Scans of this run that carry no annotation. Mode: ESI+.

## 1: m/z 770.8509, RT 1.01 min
158.9639 / 16; 191.0758 / 9; 219.0830 / 4;
226.9510 / 100; 227.9556 / 5; 242.9257 / 8;
294.9395 / 5; 327.0510 / 6; 362.9257 / 25;
430.9136 / 13

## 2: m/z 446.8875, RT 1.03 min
106.9505 / 43; 120.0045 / 19; 129.1017 / 88;
130.1061 / 21; 134.0164 / 13; 158.9626 / 34;
174.9370 / 33; 177.0222 / 77; 177.0595 / 82;
191.0415 / 29; 191.0763 / 100; 195.9943 / 12;
200.0411 / 26; 201.0856 / 23; 214.0045 / 19;
219.0836 / 54; 226.9501 / 26; 228.1689 / 18;
240.1337 / 20; 242.9241 / 26; 273.0938 / 14;
290.1447 / 18; 313.1269 / 29; 347.1849 / 29;
363.1193 / 16; 377.1763 / 57; 378.1782 / 18;
399.1169 / 19

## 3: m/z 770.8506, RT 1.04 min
134.0171 / 13; 150.0137 / 22; 158.9616 / 12;
177.0250 / 14; 177.0603 / 10; 191.0389 / 19;
191.0749 / 28; 200.0416 / 14; 207.0489 / 10;
219.0833 / 60; 226.9501 / 100; 235.0554 / 14;
242.9246 / 14; 255.9801 / 21; 269.9935 / 14;
273.0949 / 10; 278.0727 / 9; 294.9442 / 10;
299.0192 / 9; 313.0342 / 9; 362.9292 / 23;
365.1011 / 9; 413.1342 / 11; 430.2009 / 22;
430.9159 / 10; 431.2026 / 9; 442.2025 / 10;
506.1962 / 26

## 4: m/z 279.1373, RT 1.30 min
102.0532 / 15; 110.0693 / 12; 112.0370 / 6;
114.0902 / 8; 122.0652 / 8; 126.0900 / 7;
127.0415 / 6; 130.0490 / 45; 130.0869 / 9;
143.0547 / 8; 149.0258 / 28; 151.0199 / 6;
152.0574 / 6; 154.0489 / 7; 161.0673 / 9;
166.0530 / 100; 175.1176 / 5; 180.1020 / 21;
196.0962 / 6; 198.1126 / 28; 215.1404 / 20;
216.1223 / 76; 217.1255 / 7; 234.1329 / 6;
244.1185 / 30; 262.1313 / 14; 263.1230 / 6;
279.1349 / 10

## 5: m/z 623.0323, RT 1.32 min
289.9435 / 5; 290.9267 / 4; 291.9384 / 4;
331.9532 / 11; 351.9604 / 8; 353.9560 / 4;
373.9651 / 4; 393.9697 / 21; 413.9757 / 13;
415.9703 / 11; 455.9862 / 16; 457.9812 / 5;
475.9927 / 19; 477.9901 / 33; 478.9843 / 4;
540.0059 / 91; 541.0090 / 11; 558.0162 / 30;
623.0313 / 100

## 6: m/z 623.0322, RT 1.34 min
289.9431 / 6; 331.9526 / 12; 351.9595 / 7;
353.9544 / 5; 393.9701 / 20; 413.9774 / 14;
415.9717 / 13; 455.9864 / 20; 457.9835 / 6;
475.9926 / 20; 477.9889 / 36; 540.0059 / 100;
541.0064 / 11; 558.0168 / 30; 559.0184 / 4;
623.0312 / 99

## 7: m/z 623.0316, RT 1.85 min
289.9420 / 7; 290.9277 / 4; 291.9398 / 4;
331.9525 / 11; 333.9493 / 4; 351.9597 / 9;
353.9555 / 5; 373.9651 / 4; 393.9700 / 21;
413.9774 / 12; 415.9718 / 12; 455.9854 / 16;
457.9824 / 6; 475.9940 / 21; 477.9887 / 36;
540.0055 / 98; 541.0079 / 12; 558.0161 / 32;
559.0195 / 4; 623.0313 / 100

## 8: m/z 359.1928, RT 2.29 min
129.1022 / 17; 141.1034 / 5; 143.1170 / 20;
147.0759 / 4; 183.1488 / 27; 189.0863 / 100;
190.0897 / 8; 211.1068 / 4; 215.1368 / 4

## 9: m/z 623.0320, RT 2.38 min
287.9464 / 4; 289.9434 / 6; 291.9393 / 4;
331.9534 / 10; 333.9497 / 4; 351.9590 / 7;
353.9556 / 4; 393.9704 / 22; 413.9765 / 14;
415.9718 / 13; 455.9880 / 21; 457.9848 / 5;
475.9941 / 21; 477.9893 / 35; 478.9874 / 5;
540.0051 / 97; 541.0087 / 10; 558.0159 / 31;
623.0311 / 100

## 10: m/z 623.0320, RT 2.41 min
289.9429 / 6; 291.9388 / 4; 331.9548 / 8;
333.9495 / 4; 351.9595 / 8; 393.9698 / 20;
395.9662 / 4; 413.9778 / 13; 415.9724 / 13;
455.9877 / 18; 457.9809 / 7; 475.9936 / 21;
477.9891 / 35; 540.0051 / 95; 541.0069 / 10;
558.0157 / 31; 623.0314 / 100

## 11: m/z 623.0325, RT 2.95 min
197.1288 / 5; 231.0968 / 5; 259.0934 / 6;
287.9483 / 4; 289.9438 / 6; 329.9585 / 5;
331.9538 / 10; 333.9493 / 4; 351.9598 / 9;
353.9560 / 5; 393.9692 / 20; 395.9673 / 4;
413.9769 / 12; 415.9714 / 12; 455.9872 / 18;
457.9821 / 5; 475.9925 / 21; 477.9892 / 36;
478.9885 / 4; 540.0055 / 100; 541.0090 / 11;
558.0168 / 33; 559.0186 / 4; 623.0326 / 98

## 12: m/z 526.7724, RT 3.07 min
110.0707 / 15; 116.0689 / 7; 129.1010 / 7;
136.0741 / 5; 178.1313 / 4; 187.1062 / 4;
203.1023 / 100; 204.1034 / 10; 223.1545 / 29;
226.1179 / 10; 239.1491 / 4; 240.1366 / 9;
244.1665 / 15; 251.1502 / 19; 252.1499 / 4;
279.1339 / 12; 280.1382 / 9; 341.2187 / 42;
342.2210 / 10; 361.1980 / 16; 362.2015 / 4;
379.2073 / 7; 501.2301 / 4; 526.7665 / 5

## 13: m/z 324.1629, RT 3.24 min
112.0854 / 4; 178.0887 / 6; 183.1484 / 7;
200.1508 / 10; 210.0885 / 5; 213.0864 / 10;
229.1549 / 9; 255.1084 / 6; 271.1505 / 6;
272.1352 / 100; 273.1382 / 15

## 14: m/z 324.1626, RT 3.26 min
178.0904 / 4; 183.1480 / 7; 200.1503 / 10;
210.0886 / 7; 213.0866 / 6; 229.1545 / 10;
255.1083 / 5; 269.1606 / 4; 271.1504 / 6;
272.1349 / 100; 273.1372 / 14

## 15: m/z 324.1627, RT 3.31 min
178.0893 / 8; 183.1481 / 8; 200.1495 / 9;
210.0885 / 8; 213.0865 / 8; 229.1538 / 10;
255.1087 / 7; 269.1615 / 5; 271.1512 / 6;
272.1351 / 100; 273.1372 / 14; 292.1637 / 5

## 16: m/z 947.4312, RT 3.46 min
199.1077 / 6; 217.1179 / 10; 268.1288 / 5;
286.1398 / 4; 318.1658 / 4; 345.1404 / 7;
351.1674 / 5; 369.1769 / 13; 387.1862 / 13;
446.1870 / 3; 525.2319 / 4; 543.2397 / 9;
544.2433 / 3; 603.2973 / 46; 604.2997 / 12;
612.2615 / 5; 630.2722 / 11; 695.2990 / 13;
696.2982 / 5; 703.3262 / 5; 713.3105 / 32;
714.3139 / 11; 731.3192 / 73; 732.3224 / 24;
733.3269 / 6; 911.4144 / 4; 929.4200 / 3;
947.4296 / 100

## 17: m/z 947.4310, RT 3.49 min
199.1067 / 5; 217.1180 / 13; 244.1282 / 9;
268.1289 / 5; 274.1049 / 4; 286.1398 / 5;
318.1632 / 6; 345.1390 / 7; 351.1632 / 6;
369.1767 / 16; 370.1798 / 4; 387.1869 / 15;
543.2394 / 12; 603.2973 / 46; 604.2994 / 13;
612.2606 / 7; 630.2714 / 12; 695.2977 / 15;
696.3000 / 7; 703.3245 / 5; 713.3088 / 34;
714.3131 / 11; 731.3188 / 75; 732.3239 / 27;
733.3276 / 7; 911.4061 / 5; 929.4196 / 4;
947.4304 / 100

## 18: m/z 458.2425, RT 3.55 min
129.1014 / 15; 131.1173 / 5; 147.0757 / 5;
183.1485 / 5; 185.0923 / 4; 201.1230 / 4;
203.1020 / 100; 204.1050 / 9; 225.1239 / 5;
230.1132 / 11; 239.1502 / 9; 240.1343 / 14;
242.1490 / 13; 244.1287 / 16; 245.0751 / 5;
355.1608 / 4; 373.1716 / 11; 444.2443 / 9

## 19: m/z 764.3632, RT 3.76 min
129.1014 / 4; 185.0921 / 4; 196.0594 / 15;
213.0867 / 7; 217.1329 / 38; 218.1365 / 5;
226.1534 / 10; 244.1651 / 80; 245.1274 / 9;
245.1679 / 10; 259.0753 / 12; 277.0850 / 42;
278.0878 / 5; 310.1400 / 5; 334.1060 / 6;
356.1278 / 5; 374.1383 / 5; 391.2332 / 6;
475.2007 / 5; 488.2862 / 39; 489.2900 / 13;
493.2111 / 9; 521.2061 / 12; 682.3569 / 9;
700.3672 / 40; 701.3703 / 16; 746.3529 / 9;
764.3665 / 100

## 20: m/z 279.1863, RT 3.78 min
116.0697 / 55; 129.1014 / 100; 130.1041 / 8;
181.1322 / 6; 183.1483 / 9; 185.1268 / 4;
185.1636 / 8; 195.1123 / 6; 197.1638 / 9;
209.1023 / 5; 210.1596 / 16; 212.1390 / 18;
213.1251 / 4; 227.1387 / 7; 228.1700 / 8;
230.1495 / 50; 231.1526 / 7; 238.1553 / 6;
256.1653 / 30; 257.1680 / 5; 263.1752 / 9;
267.1803 / 5; 270.1808 / 9

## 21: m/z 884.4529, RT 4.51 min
201.1056 / 6; 215.1371 / 5; 226.1189 / 5;
229.1008 / 16; 229.1535 / 17; 230.1117 / 6;
240.1341 / 6; 244.1293 / 13; 245.1283 / 5;
288.1893 / 7; 340.1319 / 6; 341.1812 / 6;
342.1843 / 12; 351.1661 / 5; 369.1760 / 7;
428.2116 / 10; 466.2275 / 5; 472.2371 / 13;
516.2831 / 33; 517.2853 / 9; 521.2706 / 11;
597.2710 / 19; 598.2736 / 8; 682.3581 / 9;
683.3604 / 5; 710.3525 / 42; 711.3540 / 13;
884.4529 / 100

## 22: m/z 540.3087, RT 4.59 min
141.1019 / 5; 155.1173 / 9; 183.1125 / 9;
183.1485 / 4; 200.1390 / 65; 201.1415 / 7;
211.1437 / 5; 215.1384 / 100; 216.1419 / 12;
228.1340 / 13; 230.1134 / 4; 308.1961 / 13;
316.1855 / 6; 391.2339 / 7; 409.2436 / 10;
426.2708 / 4; 519.2924 / 4; 537.3022 / 12

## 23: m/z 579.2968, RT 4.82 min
120.0811 / 5; 155.0819 / 8; 167.0830 / 7;
169.0951 / 5; 183.1475 / 12; 185.1640 / 11;
189.1215 / 9; 212.1028 / 13; 213.1603 / 5;
215.1375 / 5; 227.1045 / 5; 229.1541 / 100;
230.1133 / 7; 230.1570 / 15; 244.1296 / 5;
245.1235 / 6; 309.1456 / 6; 325.1859 / 5;
419.1899 / 5; 534.2162 / 8

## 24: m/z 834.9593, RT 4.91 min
136.0749 / 29; 169.1347 / 8; 181.0962 / 24;
197.1275 / 12; 229.1538 / 91; 230.1137 / 11;
230.1565 / 11; 244.1284 / 15; 258.1093 / 10;
264.1348 / 7; 275.1018 / 13; 292.1290 / 81;
293.1314 / 13; 310.2101 / 8; 421.1705 / 74;
422.1767 / 17; 530.2971 / 9; 617.2934 / 15;
624.8766 / 35; 625.3757 / 24; 625.8783 / 8;
686.3978 / 12; 689.3962 / 14; 689.9017 / 8;
730.3765 / 27; 731.3754 / 12; 787.3981 / 11;
834.9573 / 100

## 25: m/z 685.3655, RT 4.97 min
155.0816 / 7; 169.1329 / 11; 183.1474 / 10;
211.1428 / 6; 212.1024 / 8; 213.0889 / 6;
215.1379 / 5; 217.0818 / 10; 217.1310 / 7;
229.1546 / 91; 230.1137 / 11; 230.1576 / 10;
243.1343 / 5; 244.1290 / 7; 245.1216 / 6;
250.1186 / 5; 255.1472 / 5; 265.1282 / 7;
293.1251 / 10; 338.1369 / 7; 369.1938 / 5;
409.2068 / 5; 412.1948 / 7; 429.2209 / 7;
437.1970 / 6; 534.2207 / 7; 572.2823 / 13;
685.3652 / 100

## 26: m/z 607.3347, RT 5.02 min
136.0750 / 9; 155.0812 / 4; 183.1483 / 7;
185.1642 / 11; 213.0864 / 12; 213.1593 / 12;
217.1333 / 6; 230.1131 / 100; 231.1158 / 11;
245.1277 / 7; 252.1334 / 5; 337.2231 / 22;
338.2260 / 4; 365.2177 / 17; 366.2215 / 4;
376.2226 / 4; 399.2020 / 5; 594.3255 / 7

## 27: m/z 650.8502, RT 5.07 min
155.0812 / 4; 173.1277 / 10; 183.1481 / 6;
201.1226 / 26; 213.0872 / 8; 217.1326 / 4;
229.1544 / 5; 230.1127 / 100; 231.1168 / 11;
244.1286 / 11; 245.1287 / 6; 300.1909 / 22;
337.2221 / 20; 338.2250 / 4; 365.2168 / 19;
463.2558 / 5; 594.3223 / 12; 595.3247 / 5;
609.3384 / 9

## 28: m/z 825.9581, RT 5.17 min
197.1282 / 6; 199.1077 / 6; 227.1024 / 21;
230.1138 / 15; 244.1300 / 6; 296.1966 / 10;
331.1609 / 12; 344.1811 / 100; 345.1848 / 20;
395.2650 / 11; 430.2301 / 6; 440.2505 / 8;
455.2638 / 6; 472.2401 / 7; 496.3138 / 7;
527.2805 / 6; 583.3225 / 32; 584.3255 / 12;
608.3390 / 8; 624.3687 / 5; 626.3494 / 17;
627.3534 / 6; 697.4238 / 5; 707.4071 / 27;
708.4060 / 12; 725.4173 / 67; 726.4211 / 29;
727.4238 / 6

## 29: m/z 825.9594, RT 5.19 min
199.1086 / 7; 227.1024 / 20; 229.1172 / 5;
230.1136 / 16; 244.1290 / 6; 247.1301 / 5;
296.1974 / 9; 331.1615 / 14; 344.1811 / 100;
345.1836 / 18; 395.2647 / 10; 430.2284 / 6;
440.2487 / 5; 455.2641 / 6; 472.2398 / 6;
496.3116 / 6; 527.2811 / 6; 583.3253 / 35;
584.3257 / 12; 608.3402 / 7; 626.3510 / 16;
627.3522 / 6; 682.3917 / 5; 707.4068 / 26;
708.4054 / 13; 725.4185 / 63; 726.4199 / 22;
727.4224 / 6

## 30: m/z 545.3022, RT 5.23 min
120.0792 / 4; 127.0848 / 5; 136.0748 / 10;
155.0801 / 14; 173.1274 / 64; 183.1496 / 6;
201.1226 / 70; 202.1256 / 6; 217.1317 / 18;
229.1535 / 100; 230.1579 / 15; 233.1265 / 4;
235.1442 / 7; 245.1277 / 21; 255.1696 / 6;
261.1223 / 8; 263.1366 / 8; 286.1755 / 24;
287.1772 / 5; 300.1912 / 30; 301.1937 / 5;
337.2234 / 5; 383.2286 / 59; 384.2304 / 12;
399.2016 / 13; 408.1886 / 6; 530.2958 / 6

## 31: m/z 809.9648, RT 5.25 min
263.1383 / 14; 360.1911 / 100; 361.1946 / 22;
459.2595 / 4

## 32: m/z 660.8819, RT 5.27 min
169.1331 / 9; 197.1282 / 16; 199.1074 / 20;
227.1024 / 45; 228.1054 / 5; 229.1173 / 13;
229.1539 / 5; 242.1496 / 5; 245.1167 / 6;
247.1296 / 7; 296.1959 / 30; 297.1995 / 6;
326.1703 / 5; 332.1447 / 25; 333.1477 / 8;
342.1795 / 11; 344.1810 / 100; 345.1836 / 18;
367.2699 / 5; 395.2642 / 15; 427.2704 / 5;
454.2275 / 5; 455.2652 / 13; 472.2907 / 6;
492.3181 / 7; 555.3292 / 5; 583.3236 / 29;
584.3266 / 11

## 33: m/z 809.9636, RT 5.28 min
263.1388 / 15; 360.1914 / 100; 361.1938 / 23;
459.2607 / 4

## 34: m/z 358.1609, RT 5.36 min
110.0724 / 10; 132.1009 / 33; 139.0501 / 34;
141.1025 / 17; 155.0795 / 17; 155.1194 / 12;
156.1355 / 22; 164.1083 / 11; 166.0890 / 10;
181.0618 / 100; 182.0546 / 10; 183.0906 / 10;
183.1174 / 11; 184.0770 / 23; 194.1206 / 15;
199.0686 / 15; 201.1239 / 28; 206.0891 / 11;
209.1327 / 11; 211.1174 / 12; 212.0899 / 21;
212.1294 / 11; 213.1620 / 9; 229.1515 / 12;
243.1098 / 13; 247.1332 / 19; 281.0903 / 9;
294.1505 / 10

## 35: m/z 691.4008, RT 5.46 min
155.0809 / 13; 169.1318 / 6; 199.1073 / 8;
209.0923 / 8; 211.1429 / 6; 215.1382 / 100;
216.1413 / 9; 227.1014 / 16; 229.1159 / 6;
244.1274 / 6; 272.1594 / 63; 273.1627 / 8;
280.1645 / 18; 308.1597 / 11; 342.1813 / 9;
344.1803 / 32; 345.1845 / 5; 385.2422 / 21;
393.2481 / 36; 394.2536 / 8; 421.2437 / 31;
422.2455 / 8; 450.2699 / 5; 455.2641 / 9;
478.2646 / 59; 479.2672 / 14; 583.3220 / 28;
584.3251 / 10

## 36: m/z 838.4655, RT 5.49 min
155.0806 / 10; 169.1325 / 35; 197.1276 / 10;
215.1381 / 100; 216.1412 / 12; 245.1121 / 7;
272.1602 / 45; 273.1609 / 6; 310.2109 / 10;
336.1183 / 7; 338.1341 / 29; 367.2324 / 15;
385.2429 / 40; 386.2459 / 8; 409.2072 / 42;
410.2108 / 11; 435.1875 / 7; 437.2013 / 95;
438.2056 / 24; 522.2908 / 8; 550.2859 / 43;
551.2883 / 13; 581.3633 / 32; 582.3665 / 10;
603.3481 / 9; 607.3057 / 32; 608.3088 / 11;
744.3516 / 8

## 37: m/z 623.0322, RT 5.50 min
289.9438 / 5; 290.9286 / 4; 291.9367 / 5;
331.9543 / 10; 351.9594 / 8; 353.9557 / 4;
373.9654 / 4; 393.9704 / 20; 413.9770 / 14;
415.9709 / 15; 455.9870 / 18; 457.9841 / 4;
475.9930 / 21; 477.9876 / 32; 478.9875 / 4;
540.0047 / 88; 541.0071 / 12; 558.0165 / 30;
623.0298 / 100

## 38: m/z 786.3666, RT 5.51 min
183.1471 / 4; 213.0866 / 51; 214.0890 / 5;
215.1377 / 6; 229.1537 / 100; 230.1122 / 5;
230.1560 / 13; 244.1281 / 9; 245.1121 / 6;
256.1282 / 4; 284.1231 / 28; 300.1900 / 6;
344.1782 / 5; 487.1813 / 24; 488.1864 / 6;
512.2731 / 10; 558.2173 / 7

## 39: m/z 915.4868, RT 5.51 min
155.0802 / 4; 204.0857 / 5; 217.1335 / 10;
229.1546 / 38; 230.1572 / 5; 244.1287 / 5;
245.1159 / 21; 261.1606 / 19; 274.0924 / 10;
286.1771 / 12; 289.1540 / 35; 290.1573 / 8;
342.1797 / 6; 344.1833 / 5; 383.2286 / 100;
384.2320 / 21; 386.2075 / 14; 399.2029 / 9;
533.2733 / 9; 583.3253 / 7; 627.3499 / 28;
628.3502 / 9; 827.4289 / 4; 915.4993 / 5

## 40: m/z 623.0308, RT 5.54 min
229.1546 / 4; 230.1128 / 4; 244.1303 / 4;
289.9428 / 6; 290.9265 / 4; 331.9535 / 9;
333.9503 / 4; 351.9585 / 8; 373.9625 / 4;
393.9703 / 17; 411.9818 / 4; 413.9769 / 11;
415.9720 / 12; 455.9873 / 20; 457.9839 / 5;
475.9925 / 20; 477.9891 / 33; 478.9897 / 4;
540.0063 / 90; 541.0102 / 10; 558.0162 / 29;
559.0195 / 4; 623.0323 / 100

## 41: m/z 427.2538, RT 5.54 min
120.0806 / 37; 127.0854 / 43; 128.0712 / 7;
128.1056 / 12; 130.0480 / 15; 136.0738 / 9;
147.0770 / 34; 155.0818 / 46; 156.0645 / 7;
156.1007 / 30; 169.0979 / 8; 195.1134 / 20;
197.1283 / 15; 209.0914 / 8; 213.0968 / 9;
215.1378 / 100; 216.1415 / 9; 225.1238 / 8;
226.1539 / 10; 227.1026 / 13; 229.1540 / 7;
235.1056 / 14; 244.1279 / 57; 245.1277 / 10;
255.1314 / 12; 272.1595 / 19; 281.1125 / 9;
409.2408 / 8

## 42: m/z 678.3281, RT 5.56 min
167.0814 / 6; 183.1489 / 5; 199.0706 / 19;
212.1033 / 16; 229.1543 / 100; 230.1140 / 4;
230.1576 / 10; 242.1143 / 5; 244.1297 / 12;
245.1314 / 6; 270.1095 / 9; 309.1484 / 5;
314.1490 / 4; 343.1978 / 5; 436.1826 / 5;
440.2491 / 20; 441.2525 / 6; 516.2082 / 6;
534.2190 / 23; 535.2227 / 6; 583.2537 / 4;
619.3055 / 4; 647.3052 / 13

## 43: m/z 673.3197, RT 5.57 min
147.0755 / 15; 227.1017 / 8; 229.1528 / 4;
244.1288 / 100; 245.1313 / 12; 267.1343 / 25

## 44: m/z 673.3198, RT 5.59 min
147.0755 / 19; 227.1021 / 9; 229.1557 / 5;
244.1292 / 100; 245.1311 / 12; 267.1335 / 28

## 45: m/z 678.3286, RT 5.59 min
167.0803 / 6; 185.0896 / 7; 199.0708 / 23;
211.1442 / 6; 212.1018 / 15; 227.1027 / 5;
229.1185 / 6; 229.1542 / 100; 230.1134 / 15;
230.1605 / 13; 242.1112 / 6; 244.1290 / 52;
245.1321 / 19; 246.1334 / 11; 267.1343 / 5;
268.1354 / 7; 270.1114 / 6; 314.1504 / 5;
325.1375 / 5; 341.1831 / 6; 436.1828 / 6;
440.2461 / 13; 441.2566 / 5; 516.2099 / 7;
534.2193 / 24; 535.2219 / 7; 647.3041 / 10;
648.3130 / 5

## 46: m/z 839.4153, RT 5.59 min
155.0827 / 11; 197.1276 / 8; 211.1445 / 7;
215.1391 / 9; 227.1029 / 7; 229.1554 / 20;
230.1109 / 8; 244.1303 / 10; 245.1141 / 16;
247.1293 / 9; 256.1300 / 13; 284.1249 / 100;
285.1246 / 12; 342.1835 / 7; 344.1807 / 13;
369.2132 / 26; 397.2082 / 62; 398.2130 / 11;
468.2762 / 8; 480.2083 / 10; 481.2111 / 5;
496.2767 / 25; 497.2807 / 6; 583.3235 / 8;
593.2870 / 8; 643.3276 / 68; 644.3334 / 21;
645.3376 / 5

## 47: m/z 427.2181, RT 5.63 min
108.0431 / 4; 116.0678 / 4; 130.0495 / 20;
136.0781 / 5; 147.0748 / 50; 148.0758 / 5;
155.0789 / 4; 156.1003 / 37; 167.0829 / 7;
169.0929 / 6; 183.1494 / 16; 189.1229 / 5;
197.1277 / 14; 198.0757 / 15; 215.1384 / 6;
226.1194 / 4; 227.1017 / 28; 235.1091 / 5;
244.1290 / 100; 245.1365 / 13; 251.1364 / 8;
267.1335 / 4; 281.1126 / 19; 281.1504 / 8;
282.1183 / 6; 286.1761 / 8; 425.2290 / 5

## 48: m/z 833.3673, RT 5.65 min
136.0748 / 14; 185.0919 / 8; 197.1277 / 6;
225.1224 / 7; 229.1536 / 13; 230.1122 / 7;
242.1144 / 4; 244.1285 / 7; 245.1177 / 4;
260.1230 / 100; 261.1250 / 14; 326.2059 / 7;
340.1496 / 33; 341.1534 / 7; 383.1910 / 17;
384.1947 / 4; 411.1858 / 47; 412.1886 / 9;
423.1898 / 5; 546.2540 / 7; 574.2466 / 10

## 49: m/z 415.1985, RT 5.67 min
144.0819 / 6; 146.0591 / 22; 159.0916 / 16;
170.0602 / 6; 183.1116 / 21; 188.0694 / 100;
189.0729 / 13; 205.0945 / 9

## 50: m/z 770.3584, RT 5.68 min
183.1479 / 6; 203.1028 / 5; 213.0843 / 8;
215.1357 / 5; 226.1183 / 4; 229.1548 / 6;
230.1127 / 100; 231.1154 / 10; 244.1300 / 8;
329.0969 / 31; 329.1811 / 5; 414.1849 / 7;
442.1796 / 30; 443.1807 / 6; 541.2477 / 5

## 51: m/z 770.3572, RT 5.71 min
203.1025 / 14; 213.0855 / 8; 229.1547 / 6;
230.1134 / 100; 231.1157 / 9; 244.1293 / 4;
329.0981 / 30; 329.1821 / 4; 340.1483 / 6;
411.1878 / 8; 414.1872 / 6; 442.1813 / 31;
443.1863 / 6; 541.2489 / 5

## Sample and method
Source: Cutibacterium acnes
Acquired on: maXis
Study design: Cutibacterium acnes and Staphylococcus aureus skin bacteria were grown alone and together in BHI medium under anaerobic conditions for several days. Culture supernatants were profiled by LC-MS/MS to find metabolites changed by coculture, alongside medium and analysis blanks.
Run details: treatment: monoculture; strain: KPA171202; medium: BHI broth, anaerobic; material: culture supernatant; extract: methanol-water (4:1); time: day 6
Project: C.acnes and S.aureus BHI coculture
Repository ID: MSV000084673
